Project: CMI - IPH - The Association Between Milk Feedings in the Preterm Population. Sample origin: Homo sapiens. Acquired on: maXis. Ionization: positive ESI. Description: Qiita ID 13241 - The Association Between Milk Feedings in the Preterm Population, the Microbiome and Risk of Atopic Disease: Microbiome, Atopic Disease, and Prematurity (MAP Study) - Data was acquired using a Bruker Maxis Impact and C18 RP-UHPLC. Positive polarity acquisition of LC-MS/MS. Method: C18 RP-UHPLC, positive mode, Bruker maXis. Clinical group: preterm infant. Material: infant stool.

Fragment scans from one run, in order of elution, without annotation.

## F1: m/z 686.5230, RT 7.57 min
Mass	Int.
133.0894	5
255.2385	100
256.2418	19

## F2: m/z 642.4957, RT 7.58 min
Mass	Int.
133.0892	4
255.2386	100
256.2420	20

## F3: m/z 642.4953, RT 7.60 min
Mass	Int.
133.0891	4
255.2384	100
256.2417	19

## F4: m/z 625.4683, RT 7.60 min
Mass	Int.
255.2383	100
256.2417	19
478.0004	3
540.0185	9
558.0306	3
622.0439	67
623.0473	16

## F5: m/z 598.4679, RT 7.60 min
Mass	Int.
255.2383	100
256.2416	20

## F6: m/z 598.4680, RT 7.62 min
Mass	Int.
133.0894	3
255.2384	100
256.2418	19

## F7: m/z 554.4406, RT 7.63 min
Mass	Int.
255.2383	100
256.2418	19

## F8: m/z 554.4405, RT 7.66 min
Mass	Int.
255.2385	100
256.2418	20

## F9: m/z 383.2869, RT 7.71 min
Mass	Int.
95.0877	4
109.1059	4
123.0456	5
123.1192	4
139.0771	4
149.1342	5
151.0753	4
157.0199	4
165.0977	4
181.0892	4
207.0680	4
209.0836	4
233.0704	4
255.1249	5
381.2025	4
383.2870	100

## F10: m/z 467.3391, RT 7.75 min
Mass	Int.
130.0685	4
132.0845	7
144.0846	5
146.0639	27
147.0665	3
159.0955	36
160.0984	5
170.0645	4
188.0753	100
189.0784	14
205.1017	9
255.2384	8

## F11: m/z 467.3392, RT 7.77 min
Mass	Int.
118.0689	3
130.0684	6
132.0840	6
144.0843	6
146.0634	27
147.0664	3
159.0961	33
160.0988	5
170.0645	3
188.0754	100
189.0785	14
205.1016	9
255.2383	9
421.3323	3

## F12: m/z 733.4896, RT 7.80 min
Mass	Int.
123.0439	1
133.0905	1
137.0617	1
171.1418	4
172.1443	2
173.1517	1
197.0835	1
209.0841	1
255.2393	1
731.4654	1
733.4887	100

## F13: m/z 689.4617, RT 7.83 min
Mass	Int.
123.0443	1
137.0618	1
171.1421	3
172.1457	2
173.1472	1
181.0902	1
255.2387	1
365.1441	1
367.2088	1
545.3417	1
686.4796	1
687.4503	1
689.4623	100

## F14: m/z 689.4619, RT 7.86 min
Mass	Int.
121.0669	1
123.0456	1
137.0612	1
171.1425	3
172.1460	2
181.0862	1
197.0847	1
223.0948	1
227.2079	1
255.1250	1
255.2365	2
271.1223	1
311.1550	1
329.1624	1
686.4508	1
687.4327	1
687.4849	1
689.4627	100

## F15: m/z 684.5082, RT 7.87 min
Mass	Int.
123.0448	8
123.0835	5
137.0608	7
143.1109	9
171.1425	100
172.1457	19
181.0902	6
193.0851	5
197.0814	5
199.1744	24
211.1015	6
237.1151	5
255.2384	4
269.2553	7
281.1459	5
337.1151	4
365.1440	6
681.4578	6

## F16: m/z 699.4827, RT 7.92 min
Mass	Int.
123.0445	1
123.0832	1
137.0599	1
181.0868	1
195.1023	1
209.0838	1
221.1199	1
223.0970	1
227.2051	1
237.1160	1
267.1247	1
307.2721	1
308.2762	1
309.2767	1
343.2060	1
385.1887	1
697.4583	1
699.4823	100

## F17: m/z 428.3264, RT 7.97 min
Mass	Int.
103.0566	3
120.0837	100
121.0874	11
131.0522	4
149.0632	4
166.0901	37
167.0940	5

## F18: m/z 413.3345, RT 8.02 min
Mass	Int.
98.9871	14
209.0841	1
373.2572	3
374.2625	1
413.3343	100

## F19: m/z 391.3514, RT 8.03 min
Mass	Int.
85.1034	8
89.0616	12
98.9871	100
116.9984	4
255.0800	5
389.3117	5

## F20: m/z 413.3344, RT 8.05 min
Mass	Int.
98.9873	14
154.9468	1
209.0818	1
223.1006	1
310.3195	1
373.2568	3
374.2576	1
413.3342	100

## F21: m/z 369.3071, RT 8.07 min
Mass	Int.
80.9761	1
83.0873	1
95.0884	1
98.9866	11
100.9925	1
123.0468	1
123.0846	1
181.0858	1
209.0839	2
223.0972	1
237.1176	1
369.3064	100

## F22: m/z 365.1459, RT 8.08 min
Mass	Int.
98.9866	100
123.0441	18
145.1051	11
337.2113	30
363.1904	12
365.1428	88

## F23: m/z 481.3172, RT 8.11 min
Mass	Int.
86.0980	20
95.0538	14
98.9878	41
121.0656	16
123.0439	12
123.0853	27
181.0894	13
221.1237	14
237.1137	20
256.2430	19
283.2701	100
284.2733	16
337.2137	12
349.1728	11
425.2287	11
479.2426	14
479.2762	16
479.3492	62

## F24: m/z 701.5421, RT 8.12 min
Mass	Int.
98.9870	100
116.9987	3
123.0439	4
171.1398	4
211.1142	5
351.2689	5
699.4852	11

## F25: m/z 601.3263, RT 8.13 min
Mass	Int.
159.0214	2
177.0338	3
179.0720	17
259.0410	23
315.1048	54
316.1076	8
369.1147	2
443.1913	7
471.1870	10
472.1903	3
499.2570	15
500.2612	5
501.2711	6
527.2516	17
528.2578	6
545.2617	18
546.2630	6
601.3257	100

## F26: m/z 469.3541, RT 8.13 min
Mass	Int.
118.0678	3
130.0687	5
132.0846	6
144.0843	4
146.0638	23
159.0957	35
160.0985	5
170.0639	3
188.0751	100
189.0783	13
205.1020	11

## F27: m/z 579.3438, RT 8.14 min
Mass	Int.
152.9986	9
162.9827	9
180.9940	55
191.0151	4
199.0047	7
216.9951	14
219.0106	9
235.0057	35
237.0581	7
244.9905	23
255.2374	5
263.0015	100
264.0051	7
281.0132	4
319.0657	13
375.1283	7
393.1390	5
449.2046	7

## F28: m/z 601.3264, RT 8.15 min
Mass	Int.
177.0338	3
179.0722	18
259.0408	21
315.1044	54
316.1089	7
427.1975	3
443.1915	6
445.2100	3
471.1866	11
472.1908	3
499.2559	18
500.2596	5
501.2683	5
527.2515	19
528.2554	5
545.2620	16
546.2672	6
601.3262	100

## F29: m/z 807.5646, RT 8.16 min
Mass	Int.
283.2704	3
284.2741	3
285.2766	1
807.5643	100

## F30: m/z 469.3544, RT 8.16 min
Mass	Int.
130.0688	4
132.0850	5
144.0846	4
146.0635	29
159.0954	34
160.0982	6
170.0644	4
188.0754	100
189.0785	15
205.1014	10

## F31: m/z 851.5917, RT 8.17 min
Mass	Int.
133.0895	1
215.1332	1
227.2085	1
255.2384	3
283.2711	4
284.2736	4
285.2790	1
601.3251	1
602.3296	1
849.5620	1
851.5920	100

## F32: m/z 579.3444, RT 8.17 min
Mass	Int.
152.9988	10
162.9828	12
180.9939	61
181.9968	4
199.0049	8
207.0108	5
216.9961	10
219.0097	9
235.0064	43
237.0572	8
244.9906	23
255.2370	4
263.0016	100
264.0048	10
291.0686	4
319.0660	13
393.1410	5
449.2036	4

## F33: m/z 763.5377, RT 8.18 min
Mass	Int.
283.2708	2
284.2739	2
285.2766	1
763.5374	100

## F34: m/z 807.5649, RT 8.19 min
Mass	Int.
255.2382	2
283.2705	3
284.2747	3
285.2783	1
807.5644	100

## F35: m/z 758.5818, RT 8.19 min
Mass	Int.
89.0623	3
133.0893	6
283.2704	100
284.2740	21
758.5828	3

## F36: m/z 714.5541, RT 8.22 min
Mass	Int.
89.0623	3
133.0894	6
283.2704	100
284.2738	21

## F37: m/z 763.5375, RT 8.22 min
Mass	Int.
215.1344	1
255.2387	1
283.2713	2
284.2747	3
285.2780	1
763.5374	100

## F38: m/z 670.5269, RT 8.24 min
Mass	Int.
133.0892	4
283.2704	100
284.2740	20

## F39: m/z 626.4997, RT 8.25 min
Mass	Int.
133.0893	3
283.2704	100
284.2740	22
623.0474	5

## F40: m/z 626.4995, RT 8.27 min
Mass	Int.
133.0892	3
283.2700	100
284.2735	21
623.0446	6

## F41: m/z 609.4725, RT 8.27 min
Mass	Int.
283.2700	100
284.2733	22

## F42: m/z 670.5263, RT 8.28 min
Mass	Int.
133.0897	3
283.2701	100
284.2737	20

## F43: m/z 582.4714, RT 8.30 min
Mass	Int.
283.2698	100
284.2730	22

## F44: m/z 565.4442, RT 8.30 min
Mass	Int.
283.2696	100
284.2731	23

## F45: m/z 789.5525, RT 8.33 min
Mass	Int.
184.0774	2
309.2865	3
310.2892	4
311.2927	1
786.5215	1
787.5396	1
789.5526	100

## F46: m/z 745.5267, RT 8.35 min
Mass	Int.
309.2873	2
310.2898	2
311.2939	1
742.4979	1
743.5070	1
745.5264	100

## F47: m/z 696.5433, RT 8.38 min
Mass	Int.
89.0626	3
133.0892	5
171.1419	7
199.1747	7
309.2866	100
310.2902	25

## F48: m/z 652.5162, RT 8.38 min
Mass	Int.
133.0894	4
309.2867	100
310.2898	23

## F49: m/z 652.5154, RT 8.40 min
Mass	Int.
133.0895	3
309.2861	100
310.2898	23

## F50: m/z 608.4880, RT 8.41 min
Mass	Int.
309.2861	100
310.2895	23

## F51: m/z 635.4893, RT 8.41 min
Mass	Int.
309.2856	100
310.2898	26
311.2923	3
632.4575	37
633.4595	10

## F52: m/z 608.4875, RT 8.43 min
Mass	Int.
133.0887	3
283.2697	5
309.2861	100
310.2892	23

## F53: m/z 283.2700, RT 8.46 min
Mass	Int.
69.0725	43
79.0565	48
81.0727	100
83.0880	85
88.0776	44
93.0724	98
95.0878	89
97.0666	81
97.1049	55
102.0944	84
107.0894	54
109.1057	75
111.0827	40
121.1035	95
122.1063	38
135.1209	63
139.1140	36
149.1364	82

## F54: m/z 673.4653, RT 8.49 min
Mass	Int.
123.0443	3
137.0622	2
143.1098	2
181.0891	1
195.1035	2
197.0829	1
209.0841	1
227.2061	1
229.2110	1
253.1096	1
255.1267	1
283.2670	1
323.1574	1
329.1619	1
341.1657	1
670.5056	3
671.4604	3
673.4658	100

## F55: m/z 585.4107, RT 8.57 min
Mass	Int.
123.0453	3
137.0613	1
181.0880	2
193.0873	1
195.1039	1
197.0817	2
209.0846	1
237.1130	1
251.1290	1
283.2722	1
297.1342	1
323.1562	1
558.0311	1
582.4468	13
582.8796	2
583.3844	3
583.4543	6
585.4109	100

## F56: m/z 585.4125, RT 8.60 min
Mass	Int.
123.0444	8
123.0852	5
137.0614	4
181.0858	4
195.1019	4
209.0830	5
223.1012	3
237.1135	3
281.1419	3
295.1590	4
325.1687	3
558.0317	3
582.3798	4
582.4479	14
583.3889	12
583.4535	8
583.8923	6
585.4114	100

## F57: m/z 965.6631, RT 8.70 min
Mass	Int.
89.0621	1
123.0457	1
133.0887	2
171.1418	9
172.1456	3
173.1531	1
177.1163	1
227.2062	8
228.2101	5
229.2162	1
311.3013	13
312.3053	3
355.3300	1
961.7117	2
962.7174	3
963.6253	1
963.7246	2
965.6628	100

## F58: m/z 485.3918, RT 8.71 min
Mass	Int.
123.0445	12
124.0463	5
149.0627	7
165.0560	5
177.0943	4
181.0893	11
197.0812	6
209.0850	10
221.1210	4
223.1000	6
237.1141	13
255.1257	6
311.1586	4
311.2977	4
483.2706	5
483.3418	30
483.3966	5
485.3932	100

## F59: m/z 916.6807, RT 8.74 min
Mass	Int.
133.0887	3
171.1422	93
172.1457	8
215.1688	3
227.2059	100
228.2097	15
311.3025	18
312.3072	4
916.6793	17

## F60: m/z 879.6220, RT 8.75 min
Mass	Int.
877.6071	100
879.6216	68

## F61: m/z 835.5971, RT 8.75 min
Mass	Int.
311.3028	3
312.3057	3
313.3074	1
833.5801	15
835.5955	100

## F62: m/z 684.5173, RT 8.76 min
Mass	Int.
123.0448	7
137.0617	4
177.0920	2
181.0871	4
195.1016	4
223.0998	3
237.1151	3
253.1109	2
255.1255	4
255.2389	3
311.3005	3
329.1619	3
365.1427	2
367.1867	3
369.1989	2
681.4356	2
681.4819	5
684.5186	100

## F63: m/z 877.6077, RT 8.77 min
Mass	Int.
171.1420	7
172.1453	3
227.2058	7
228.2093	4
229.2127	1
311.3027	4
312.3053	1
873.6612	1
874.6628	1
877.6075	100

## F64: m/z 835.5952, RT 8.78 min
Mass	Int.
311.3022	3
312.3051	3
833.5803	100
835.5948	96

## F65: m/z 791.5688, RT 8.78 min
Mass	Int.
184.0779	1
311.3021	3
312.3051	3
313.3083	1
789.5533	2
791.5682	100

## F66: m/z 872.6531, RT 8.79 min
Mass	Int.
171.1421	92
172.1456	8
199.1746	4
227.2060	100
228.2093	13
311.3018	11
872.6480	14

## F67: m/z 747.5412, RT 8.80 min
Mass	Int.
311.3021	2
312.3060	2
313.3094	1
747.5413	100

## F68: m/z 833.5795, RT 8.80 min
Mass	Int.
171.1420	5
172.1455	2
227.2064	4
228.2096	3
311.3028	2
312.3062	1
830.6287	1
833.5807	100

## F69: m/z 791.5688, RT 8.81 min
Mass	Int.
311.3023	3
312.3069	3
789.5533	64
791.5684	100

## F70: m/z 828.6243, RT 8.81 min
Mass	Int.
171.1423	95
172.1458	11
199.1745	3
227.2062	100
228.2097	17
311.3023	5
828.6251	14

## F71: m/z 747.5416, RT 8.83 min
Mass	Int.
311.3028	2
312.3060	3
313.3104	1
745.5258	5
747.5410	100

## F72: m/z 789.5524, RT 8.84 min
Mass	Int.
171.1419	4
172.1454	1
184.0770	1
227.2059	3
228.2098	2
311.3018	3
312.3045	1
786.6042	1
789.5528	100

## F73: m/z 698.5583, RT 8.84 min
Mass	Int.
133.0890	5
311.3019	100
312.3058	22

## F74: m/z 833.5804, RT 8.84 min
Mass	Int.
123.0437	1
133.0898	1
143.1110	1
171.1421	5
172.1449	2
227.2062	5
228.2097	3
236.2432	2
237.1177	1
264.2721	1
311.3028	7
312.3082	2
474.4799	1
492.4918	2
493.4892	1
830.6237	1
831.5903	1
833.5806	100
